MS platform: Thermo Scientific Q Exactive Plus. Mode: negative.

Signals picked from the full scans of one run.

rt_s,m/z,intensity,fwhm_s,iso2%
841,480.3091,2.3e5,4,-
841,322.2758,2.2e5,3,-
841,563.3441,1.3e5,3,-
841,436.2375,9.6e4,9,-
842,309.1744,8.5e5,6,-
842,537.3230,3.3e5,2,-
842,101.9809,2.7e5,4,-
842,80.0119,1.4e5,9,-
843,479.3381,5.1e5,3,4
843,433.3323,1.8e5,3,-
843,523.3645,9.5e4,5,-
844,451.3280,4.5e5,4,5
844,257.2126,2.2e5,3,-
844,326.2339,2.1e5,4,-
844,490.3390,1.9e5,3,-
844,365.2312,2.9e5,3,-
844,343.2493,2.7e5,3,-
844,378.3017,1.9e5,2,-
844,607.3861,1.2e5,3,-
844,397.1690,1.1e5,2,-
845,393.2288,4.7e5,2,-
846,295.2283,1.6e5,3,-
846,339.2157,9.6e4,3,-
847,287.9718,1.5e5,28,-
847,146.9388,1.0e5,21,-
847,84.0092,1.1e6,3,-
847,151.9967,2.8e5,30,-
847,190.9288,2.2e5,21,-
847,180.9735,1.8e5,29,-
847,248.9609,1.6e5,22,-
847,219.9843,1.5e5,29,-
847,326.9827,1.2e5,21,-
848,326.2340,1.8e5,2,-
848,568.3624,1.5e5,5,5
848,493.3177,2.0e5,3,-
848,479.2843,1.3e5,10,-
849,84.0091,9.9e5,3,-
849,220.1472,9.9e5,3,-
849,386.2375,9.2e5,6,4
849,349.2025,7.9e5,3,2
849,418.2971,1.2e5,3,-
850,375.2757,1.5e5,3,-
850,567.3335,1.1e5,3,-
850,106.0412,1.7e5,5,-
851,339.2158,3.3e5,3,-
851,378.2267,1.7e5,3,-
851,419.3019,1.6e5,3,-
851,349.2519,1.1e5,3,-
851,463.3286,9.5e4,3,-
852,373.1637,9.1e5,3,-
852,412.1747,4.4e5,3,-
852,507.3699,3.1e5,3,-
852,461.3642,2.0e5,4,-
852,619.4584,1.9e5,2,-
852,351.1819,1.7e5,3,-
852,359.2808,1.3e5,3,-
852,441.1513,1.3e5,3,-
852,530.3341,1.1e5,3,-
853,477.3438,1.0e6,3,5
853,516.3548,4.5e5,4,7
854,152.9783,1.9e5,28,-
854,298.0062,1.7e5,16,-
854,173.9787,1.7e5,21,-
854,258.9952,1.2e5,30,-
855,523.3646,2.1e5,3,6
855,583.3497,1.1e5,3,-
855,562.3755,9.8e4,4,-
856,301.2177,6.4e5,3,2
856,403.2857,4.6e5,3,-
856,621.4014,2.8e5,4,11
856,313.2753,1.0e6,3,-
856,493.3543,1.3e5,3,-
856,443.3020,1.0e5,3,-
857,483.2735,2.6e5,7,-
857,521.3337,1.9e5,3,-
857,560.3446,1.4e5,3,-
857,464.3152,1.3e5,4,-
857,381.2628,1.0e5,3,-
857,539.3233,1.0e5,2,-
857,191.0078,5.9e5,20,-
857,356.1873,2.6e5,3,-
857,444.3126,2.1e5,3,-
857,168.9869,1.2e5,31,-
858,84.9908,8.5e5,29,-
858,101.9810,4.7e5,18,-
858,312.2550,1.9e5,2,-
858,295.2283,1.0e5,3,-
859,385.2965,5.5e5,3,3
859,424.3075,2.1e5,3,-
859,375.2675,1.9e5,5,20
859,519.2415,9.9e4,7,-
860,606.2420,1.6e5,3,22
860,399.2756,1.1e5,3,-
860,497.2585,6.8e5,6,3
861,389.2469,1.9e5,4,29
861,585.2724,9.9e4,3,-
861,297.2438,2.8e5,3,-
861,377.1430,2.2e5,2,-
861,277.2176,1.4e5,3,-
861,129.9759,1.1e5,34,-
862,344.2810,9.4e5,3,3
862,334.2523,6.0e5,3,35
862,383.2919,3.3e5,3,-
862,361.2713,1.5e5,2,-
863,589.3039,4.8e5,4,7
863,451.2705,1.5e5,2,-
863,611.2856,9.7e4,4,-
864,305.1979,9.7e4,3,-
864,351.2035,6.3e5,3,8
864,354.3020,2.9e5,3,-
864,373.2520,2.0e5,4,33
864,298.0061,1.4e5,7,-
865,547.3497,1.9e5,3,-
865,401.2340,1.6e5,3,-
865,586.3607,1.4e5,3,-
865,555.2850,1.3e5,7,-
865,355.2285,1.2e5,3,-
865,356.2448,2.4e5,3,-
865,339.2157,2.3e5,3,-
865,378.2267,2.0e5,3,-
866,623.4170,6.1e5,3,9
866,507.3332,1.4e5,3,-
867,353.2314,1.3e5,4,-
867,338.2706,1.0e5,3,-
868,407.2444,1.5e5,2,-
868,486.3078,1.1e5,3,-
868,83.0252,1.0e5,2,-
868,145.0517,9.8e4,2,-
868,447.2972,9.6e4,5,-
869,621.5216,1.7e5,12,9
869,589.3036,8.5e5,5,8
869,611.2853,1.5e5,5,9
870,270.9431,2.2e5,47,-
870,436.2529,1.3e5,3,-
870,365.2069,1.1e5,2,-
870,134.8653,1.0e5,3,-
871,395.2206,6.7e5,3,-
871,655.4735,3.8e5,2,-
871,363.2100,3.8e5,2,-
871,378.3016,2.8e5,3,-
871,582.5108,2.0e5,15,10
871,487.1138,1.7e5,3,-
871,526.1246,1.4e5,3,-
871,427.1584,1.4e5,3,-
871,463.2081,1.4e5,3,-
871,373.2389,1.3e5,3,-
872,106.0411,4.4e5,2,-
872,327.2907,5.6e5,3,2
873,409.3074,9.4e5,3,4
873,360.2678,7.8e5,3,28
873,387.2868,3.4e5,3,-
873,101.9809,2.5e5,8,-
873,380.3174,1.2e5,4,-
873,740.4383,1.0e5,3,-
874,106.0411,6.8e5,2,-
875,163.1128,2.3e5,3,-
875,417.3015,2.2e5,2,-
875,424.2497,1.2e5,3,-
875,297.2439,1.2e5,4,-
875,298.0060,1.0e5,7,-
875,353.2007,3.6e5,7,5
875,89.0245,2.7e5,4,-
875,251.9484,1.2e5,5,-
876,483.3065,4.4e5,9,-
876,473.3126,4.2e5,3,-
876,588.2982,3.0e5,10,-
876,484.2991,1.4e5,9,-
876,497.2187,1.0e5,3,-
876,202.9086,1.0e5,9,-
877,512.3233,2.6e5,5,6
877,566.3162,2.1e5,9,-
877,327.2909,4.8e5,3,-
877,89.0245,2.5e5,10,-
878,169.0257,7.2e5,6,-
878,99.9259,2.9e5,37,-
878,483.2731,2.0e5,9,5
878,132.8680,1.9e5,4,-
878,353.1431,1.7e5,3,-
878,372.1171,1.6e5,2,38
878,134.8652,1.2e5,5,-
878,490.3025,1.0e5,4,-
878,549.2874,4.1e5,9,4
878,426.3021,3.2e5,2,5
878,183.9346,3.1e5,40,-
880,303.2334,6.4e5,3,3
880,341.2126,5.4e5,2,-
881,106.0411,9.7e5,2,-
882,124.0017,5.8e5,7,-
882,392.3174,2.9e5,4,-
882,101.9809,2.6e5,3,-
883,144.9235,1.1e6,3,-
884,585.3437,3.6e5,2,8
884,329.2488,1.1e6,2,3
884,607.3855,5.5e5,2,9
884,429.1740,3.0e5,2,-
884,639.4958,2.8e5,11,9
886,169.0256,6.1e5,5,-
886,196.0365,3.3e5,3,-
886,341.1427,1.1e5,2,-
886,351.2674,5.1e5,2,34
887,116.9210,4.0e5,20,-
887,142.9291,1.0e5,17,-
887,106.0411,7.2e5,2,-
887,471.3329,6.8e5,2,5
887,361.2963,6.7e5,2,-
887,145.9238,2.4e5,17,-
887,505.2634,2.0e5,7,-
887,369.2648,1.8e5,3,-
887,386.2374,1.7e5,6,-
887,595.5311,1.5e5,2,-
887,467.3281,1.2e5,2,-
888,379.1584,3.6e5,6,-
888,377.2731,2.7e5,6,-
888,285.2438,2.0e5,3,-
888,325.2387,1.9e5,3,-
888,465.3046,1.9e5,3,-
888,187.9420,1.9e5,5,-
888,311.1690,1.8e5,4,6
888,596.4901,1.4e5,5,9
888,265.1482,1.3e5,5,-
888,493.3365,1.1e5,4,-
888,102.9320,9.6e4,9,-
888,231.9319,9.4e5,5,-
888,101.9338,3.6e5,6,-
888,134.8948,1.8e5,49,-
888,98.9392,1.5e5,10,-
888,248.9607,9.8e4,6,-
889,412.2530,1.3e5,6,-
889,421.2268,7.5e5,5,3
889,473.3122,5.0e5,3,5
889,628.5525,1.5e5,14,10
890,401.2910,3.3e5,3,4
890,113.9263,1.8e5,19,-
890,117.9192,1.0e5,19,-
891,391.2623,1.1e6,3,30
892,475.3432,1.1e5,3,-
892,362.2374,1.0e6,7,4
892,397.2267,2.3e5,6,4
893,503.2146,2.0e5,4,13
893,479.3593,1.7e5,3,4
893,584.2210,1.4e5,4,18
893,354.3017,1.1e5,3,-
894,606.2418,5.3e5,4,21
894,84.9908,5.2e5,23,-
894,375.1852,2.3e5,6,11
894,329.2490,1.3e5,3,-
894,173.9787,9.6e4,7,-
896,106.0411,8.3e5,4,-
899,383.3534,2.3e5,13,-
899,106.0411,7.0e5,3,-
899,391.2624,3.4e5,2,31
899,305.2489,2.4e5,2,-
899,405.1743,1.5e5,3,-
899,455.2111,1.2e5,2,-
899,653.3018,9.6e4,5,12
901,667.5634,1.0e5,6,14
901,380.3173,9.8e4,3,-
902,635.5008,1.2e5,6,-
902,191.0077,3.5e5,14,-
905,106.0411,5.1e5,2,-
905,101.9809,4.3e5,14,-
905,343.2281,1.8e5,2,-
905,298.0060,1.5e5,13,-
905,168.9869,1.2e5,14,-
905,124.0017,7.0e5,14,-
905,89.0245,1.9e5,6,-
905,151.9966,1.5e5,23,-
905,152.9783,1.1e5,14,-
906,368.3172,1.1e5,3,-
908,106.0411,7.5e5,2,-
908,428.3173,1.7e5,3,6
909,169.0256,4.8e5,12,-
910,146.9661,1.7e5,14,-
911,106.0412,7.7e5,2,-
911,299.2595,2.6e5,4,3
911,116.9286,2.5e5,3,-
911,481.1577,1.8e5,3,15
911,89.0245,1.6e5,4,-
912,372.3122,4.6e5,4,3
912,411.3232,1.4e5,2,-
913,362.2834,4.1e5,2,-
913,116.9209,3.5e5,5,-
913,389.3024,2.8e5,2,-
914,394.3328,8.6e5,3,3
914,355.3220,5.7e5,3,3
914,101.9338,2.9e5,10,-
914,475.3280,1.1e5,3,-
915,325.1846,8.3e5,4,5
915,116.9286,7.7e5,5,-
915,231.9319,6.2e5,5,-
915,293.1795,2.4e5,4,-
915,339.2002,2.0e5,4,7
915,465.3048,1.3e5,4,-
915,128.0354,1.1e5,4,-
915,187.9421,1.1e5,5,-
915,311.1690,1.1e5,4,-
915,106.0411,3.1e5,2,-
915,255.2333,2.5e5,3,-
915,265.1482,1.9e5,4,-
915,383.3534,1.1e5,4,-
916,563.5048,4.2e5,4,9
916,481.1575,3.4e5,3,14
916,355.1586,3.2e5,5,3
916,609.5100,1.5e5,4,-
917,116.9210,3.8e5,6,-
917,462.3720,9.5e4,2,-
917,84.9908,2.5e5,4,-
918,124.0017,2.7e5,2,-
918,101.9809,1.9e5,2,-
918,146.9661,1.4e5,2,-
918,191.0077,1.2e5,2,-
919,481.1575,1.7e5,3,15
920,106.0411,8.8e5,2,-
920,107.0364,1.7e5,5,-
920,293.1796,1.6e5,5,-
920,609.5098,1.3e5,4,8
920,145.0520,1.1e5,3,-
920,131.0364,1.1e5,5,-
921,388.2530,1.1e6,5,3
921,563.5047,9.2e5,2,8
921,327.2544,5.8e5,4,-
921,381.1742,4.1e5,4,2
921,325.1846,4.0e5,4,4
921,653.3019,2.7e5,7,8
921,339.2002,2.0e5,5,-
921,465.3047,2.0e5,3,-
921,265.1483,1.7e5,8,-
921,481.2997,1.5e5,4,-
921,493.3362,1.2e5,3,-
921,433.3456,9.9e4,4,-
921,647.4898,9.6e4,9,-
922,116.9209,3.1e5,10,-
922,106.0411,5.5e5,2,-
925,483.3156,1.0e5,6,-
926,106.0411,1.0e6,3,-
926,337.2059,1.8e5,8,-
926,131.0364,1.1e5,3,-
927,84.9908,2.0e5,9,-
929,106.0411,8.1e5,2,-
930,124.0017,4.4e5,17,-
930,191.0077,2.1e5,36,-
931,101.9809,1.5e5,4,-
932,90.0098,1.5e5,2,-
932,106.0411,9.4e5,2,-
932,144.9236,6.6e5,5,-
933,169.0257,5.3e5,12,-
935,84.9908,1.6e5,5,-
935,106.0411,8.0e5,2,-
937,100.9337,7.3e5,2,-
938,106.0411,1.1e6,2,-
938,345.2438,3.2e5,3,3
938,653.5114,1.4e5,4,8
938,90.0098,1.4e5,2,-
938,131.0361,1.1e5,2,-
938,145.0517,1.1e5,2,-
939,144.9235,6.5e5,5,-
939,84.0091,1.1e6,2,-
941,372.2911,1.1e5,3,-
942,106.0411,9.7e5,2,-
942,169.0256,4.5e5,3,-
942,84.9908,1.4e5,5,-
943,144.9236,4.2e5,2,-
944,169.0257,4.4e5,8,-
948,106.0411,9.2e5,2,-
948,90.0098,1.0e5,2,-
949,100.9337,4.6e5,3,-
949,84.9908,1.2e5,3,-
951,106.0411,9.2e5,2,-
951,131.0364,1.1e5,2,-
951,145.0520,1.0e5,2,-
952,115.9208,1.0e6,16,-
952,144.9236,5.4e5,13,-
952,116.9210,1.1e5,5,-
953,196.0367,1.6e5,8,-
954,169.0257,4.6e5,6,-
955,124.0017,3.7e5,19,-
957,90.0098,1.4e5,2,-
958,144.9236,3.8e5,3,-
959,169.0257,4.5e5,3,-
962,106.0411,5.8e5,1,-
963,144.9236,6.6e5,3,-
963,196.0366,1.8e5,6,-
963,84.9908,1.4e5,14,-
965,144.9236,1.2e6,7,3
965,465.3047,5.5e5,4,4
965,116.9209,2.5e5,7,-
965,525.3261,2.0e5,4,5
965,339.2002,1.5e5,3,7
965,265.1483,1.3e5,4,5
966,231.9319,1.9e5,5,-
966,116.9286,1.7e5,8,-
966,101.9338,1.5e5,4,-
966,145.9238,1.2e5,7,-
966,113.9263,1.1e5,7,-
966,591.3908,3.9e5,3,8
966,383.1899,2.0e5,4,2
966,99.9259,1.6e5,7,3
967,106.0411,9.5e5,2,-
968,183.9346,2.3e5,6,-
968,169.0257,5.0e5,10,-
